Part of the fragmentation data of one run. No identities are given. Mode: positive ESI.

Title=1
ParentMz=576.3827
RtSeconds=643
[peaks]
144.074; 9
166.091; 5
177.113; 9
377.214; 6
471.321; 3
525.291; 3
576.382; 100
END

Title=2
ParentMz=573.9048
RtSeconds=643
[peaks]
133.084; 30
144.077; 36
166.088; 14
177.111; 23
188.102; 20
221.140; 9
333.183; 15
334.201; 9
375.199; 10
377.211; 17
421.237; 16
570.320; 10
571.417; 100
END

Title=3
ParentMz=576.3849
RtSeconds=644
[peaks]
133.086; 7
144.078; 5
166.086; 10
177.110; 5
188.102; 4
221.137; 3
377.219; 6
421.239; 3
527.395; 3
576.384; 100
END

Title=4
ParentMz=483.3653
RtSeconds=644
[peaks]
481.527; 4
483.365; 100
END

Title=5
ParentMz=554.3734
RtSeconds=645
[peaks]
133.085; 11
177.112; 5
210.113; 6
525.284; 7
554.372; 100
END

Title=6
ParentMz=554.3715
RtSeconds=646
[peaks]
133.085; 4
144.075; 8
177.112; 5
333.190; 4
377.216; 5
421.242; 4
551.398; 5
554.370; 100
END

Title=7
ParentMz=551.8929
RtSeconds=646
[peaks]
144.077; 82
166.090; 52
177.112; 100
188.106; 28
221.141; 30
333.191; 30
377.214; 31
525.298; 36
END

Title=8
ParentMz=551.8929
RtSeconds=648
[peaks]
133.084; 100
166.089; 89
END

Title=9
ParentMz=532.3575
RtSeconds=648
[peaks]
144.076; 4
166.087; 5
177.110; 5
188.102; 4
333.188; 5
334.202; 5
377.209; 4
419.232; 5
532.357; 100
END

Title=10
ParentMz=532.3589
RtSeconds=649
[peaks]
133.087; 6
144.075; 6
177.109; 4
525.287; 7
532.355; 100
END

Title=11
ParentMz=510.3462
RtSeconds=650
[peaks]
133.084; 9
144.079; 6
177.113; 5
333.187; 5
377.221; 5
481.266; 7
508.579; 11
510.343; 100
END

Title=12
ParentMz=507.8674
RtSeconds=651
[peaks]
133.087; 90
144.075; 68
177.111; 100
421.233; 44
481.257; 67
END

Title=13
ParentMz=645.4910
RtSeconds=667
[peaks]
645.490; 100
END

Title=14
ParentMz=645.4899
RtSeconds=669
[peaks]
643.469; 7
645.489; 100
END

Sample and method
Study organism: Homo sapiens
Acquired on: maXis
Preparation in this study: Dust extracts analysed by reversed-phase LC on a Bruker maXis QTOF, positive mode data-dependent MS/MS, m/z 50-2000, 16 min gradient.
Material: child mattress dust
Health: no asthma
Project: Mattress Dust
MassIVE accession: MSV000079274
